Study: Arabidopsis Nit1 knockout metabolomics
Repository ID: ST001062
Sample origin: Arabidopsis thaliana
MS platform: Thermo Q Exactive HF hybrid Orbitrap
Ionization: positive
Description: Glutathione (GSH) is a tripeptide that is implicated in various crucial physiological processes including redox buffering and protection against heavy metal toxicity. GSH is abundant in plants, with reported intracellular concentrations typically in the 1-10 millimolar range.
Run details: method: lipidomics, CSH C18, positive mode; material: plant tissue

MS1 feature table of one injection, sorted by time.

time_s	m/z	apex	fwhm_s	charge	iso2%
401	599.4831	1.5e6	4	1	-
401	339.3052	1.4e6	4	1	-
401	475.4309	1.4e6	3	1	-
401	667.5458	1.3e6	3	1	17
401	151.0756	1.3e6	4	-	-
401	205.1226	1.2e6	4	1	-
401	531.4209	1.1e6	4	1	-
401	421.3106	8.8e5	4	1	-
401	395.3677	8.6e5	4	1	-
401	463.3579	7.9e5	4	1	-
401	748.6163	7.5e5	4	-	-
401	395.2951	7.2e5	4	1	-
401	847.5750	6.7e5	3	-	-
401	355.2638	6.3e5	3	1	-
401	367.2672	6.1e5	8	-	-
401	187.4026	5.9e5	4	-	-
402	480.5146	3.8e6	3	1	8
402	1029.7018	1.5e6	3	1	29
402	1024.7486	1.1e6	4	1	28
402	478.3900	1.0e6	44	1	-
402	557.4363	1.0e6	3	1	-
402	271.2425	9.1e5	4	1	-
402	196.1616	6.5e5	5	2	-
402	613.4989	5.6e5	3	1	-
402	219.1383	5.1e5	4	-	-
402	177.1640	5.1e5	4	-	-
403	543.4931	8.9e5	3	1	-
403	892.6859	3.2e6	4	1	18
403	697.6296	3.0e6	5	1	-
403	576.5364	2.8e6	4	1	10
403	366.2644	2.0e6	61	-	-
403	812.6192	2.0e6	4	1	23
403	580.5463	1.6e6	4	1	-
403	708.6508	1.1e6	4	1	-
403	692.5989	7.0e5	4	1	-
403	816.6480	6.3e5	4	1	-
403	862.6180	5.0e5	4	1	-
403	475.4151	4.4e6	4	1	5
403	163.1331	1.8e6	26	-	-
403	419.3525	1.6e6	4	-	-
403	137.1234	6.5e5	4	-	-
403	700.6042	6.2e5	3	1	-
404	200.0740	7.8e5	60	-	-
404	531.4776	1.2e6	4	1	-
405	165.1277	6.8e5	3	-	-
405	695.6142	1.6e6	4	1	-
405	131.1630	1.4e6	3	-	-
405	730.6511	1.2e6	3	1	-
405	886.6921	5.9e5	3	1	17
405	699.6361	5.8e5	7	1	-
405	850.5965	5.4e5	5	1	-
405	425.2958	5.1e5	4	-	-
405	664.6032	8.2e5	4	1	-
406	869.5589	4.4e6	4	1	-
406	907.5956	2.6e6	4	1	19
406	586.5414	1.5e6	4	1	12
406	551.5036	9.7e5	3	1	-
408	591.4968	1.6e6	3	1	-
408	686.6457	5.8e5	4	1	-
409	131.1625	1.8e6	8	-	-
409	786.6759	1.3e6	4	1	15
409	751.6389	1.2e6	4	1	15
409	791.6319	1.0e6	4	1	18
410	693.5651	1.9e6	5	-	-
410	869.6823	7.0e5	8	-	-
410	800.6560	6.7e5	5	1	12
410	758.2229	1.8e6	4	1	67
410	214.1021	1.3e6	8	-	-
411	214.1056	6.2e5	33	-	-
411	748.6611	2.9e6	4	1	16
411	552.4330	6.6e5	5	-	-
412	553.4411	5.0e6	5	1	10
412	612.5571	4.6e6	4	1	9
412	617.5125	3.1e6	4	1	9
412	894.6199	2.3e6	4	1	21
412	784.6613	1.9e6	4	1	-
412	749.6236	1.5e6	4	1	-
412	1049.7126	1.2e6	3	1	18
412	688.6095	1.1e6	4	1	-
412	753.6164	1.0e6	4	1	-
412	550.6294	9.7e5	3	1	-
412	789.6165	9.0e5	3	1	-
412	694.5687	7.6e5	4	1	-
412	916.6028	6.9e5	5	1	-
412	767.6331	6.2e5	4	1	22
412	242.1210	7.3e5	61	-	-
413	842.6648	3.2e6	3	1	-
413	732.6668	5.3e6	4	1	15
413	1023.6976	3.2e6	3	1	20
413	664.6251	2.9e6	4	1	10
413	191.1069	2.4e6	4	1	-
413	714.6564	1.6e6	4	1	-
413	848.5814	1.6e6	7	1	-
413	1018.7417	1.3e6	3	1	15
413	686.6074	1.2e6	4	1	-
413	680.6227	1.2e6	4	-	-
413	870.5625	7.4e5	7	-	-
413	760.6992	6.3e5	4	1	-
413	822.5655	5.8e5	4	-	-
413	808.5495	5.5e5	7	1	-
414	424.7941	2.4e6	6	2	-
414	737.6221	2.1e6	4	1	22
414	660.5915	1.2e6	3	1	-
414	638.6093	2.3e6	4	1	9
414	617.6029	1.7e6	4	1	-
415	675.6063	6.0e5	5	1	-
415	858.6314	1.0e6	4	-	-
415	853.6776	8.8e5	4	-	-
415	683.6398	6.7e5	3	-	-
417	324.2173	2.4e6	33	1	-
417	850.6757	2.4e6	3	1	78
417	828.6937	2.1e6	3	1	19
417	857.6283	1.7e6	4	-	-
417	656.6198	1.5e6	3	1	17
417	682.6358	1.3e6	4	-	-
417	668.6198	1.1e6	3	1	-
417	678.6038	9.7e5	3	-	-
417	805.6114	9.2e5	2	1	21
417	704.6176	9.2e5	3	1	6
417	568.5101	8.1e5	2	1	-
417	690.6024	7.0e5	3	-	-
417	411.7862	6.7e5	12	2	-
417	436.3426	6.4e5	25	-	-
417	395.3678	6.1e5	4	1	-
417	694.6383	5.0e5	2	1	-
417	901.5487	2.1e6	4	1	29
417	887.5694	1.4e6	4	1	19
418	413.2667	1.4e6	26	1	-
419	301.1413	5.2e6	38	1	1
419	695.6138	7.0e5	4	1	-
420	214.0804	1.9e6	42	-	-
421	664.5879	2.5e6	3	1	-
421	669.5435	1.5e6	3	1	-
421	648.5364	1.5e6	4	1	12
422	214.1021	1.4e6	11	-	-
422	848.6168	1.2e6	4	1	-
422	826.6334	4.1e6	4	1	16
424	822.6001	3.5e6	3	1	14
424	821.6800	3.0e6	6	1	19
424	868.6808	2.8e6	3	1	13
424	806.5346	2.3e6	3	1	-
424	1049.7126	2.1e6	3	1	26
424	880.6859	2.0e6	3	1	24
424	858.7041	1.9e6	3	1	-
424	494.5303	1.4e6	3	1	-
424	844.5814	1.1e6	4	1	-
424	882.6439	8.2e5	3	1	-
424	700.6462	7.4e5	3	1	-
424	844.7554	7.4e5	5	1	-
424	209.0810	6.7e5	4	-	-
424	884.7201	5.8e5	4	-	-
424	765.6177	5.7e5	3	1	-
424	1044.7569	6.7e5	3	1	23
425	214.1013	1.0e6	5	-	-
426	679.6187	1.9e6	4	1	19
426	737.6226	1.1e6	3	1	16
426	732.6661	5.9e5	7	1	-
427	750.6273	1.2e6	5	1	-
427	789.6159	2.8e6	5	1	17
427	617.6033	8.1e5	4	1	-
427	160.0230	6.3e5	10	-	-
428	749.6233	2.9e6	5	-	-
428	163.1331	1.9e6	46	-	-
428	746.6098	1.8e6	4	-	-
428	803.5967	3.6e6	5	1	20
428	828.7617	2.2e6	3	1	21
428	697.6294	1.6e6	4	1	-
428	680.7038	1.0e6	3	1	-
428	203.1796	8.6e5	4	1	-
428	407.3677	8.6e5	4	1	-
428	191.0706	8.3e5	4	1	-
428	827.7405	7.6e5	4	-	-
428	767.6351	7.0e5	4	-	-
428	850.5956	6.4e5	8	-	-
428	615.5802	6.2e5	3	1	-
428	475.4307	5.9e5	3	-	-
428	434.8253	5.5e5	4	2	-
431	845.6278	1.6e6	3	1	16
431	470.4364	1.5e6	3	1	-
431	1057.7335	1.3e6	3	1	28
431	1053.7805	8.1e5	5	-	-
431	688.6231	5.8e5	3	1	-
432	214.1021	1.2e6	9	-	-
433	787.6008	5.3e6	4	1	-
433	840.6729	3.1e6	4	1	17
433	1052.7783	1.1e6	4	-	-
433	810.6768	9.7e5	3	1	25
433	448.8410	7.7e5	3	2	-
433	529.4041	6.8e5	2	-	-
433	678.6407	6.0e5	3	1	-
433	640.6243	3.2e6	3	1	10
433	666.6400	2.3e6	4	1	-
433	852.6715	1.4e6	2	1	-
433	652.6250	9.6e5	2	-	-
433	896.6738	9.1e5	3	1	-
433	886.6538	5.7e5	4	1	-
433	271.2425	5.2e5	6	1	-
434	765.6172	3.3e6	3	1	25
434	1044.7722	1.0e6	5	1	-
434	808.5473	8.1e5	4	-	-
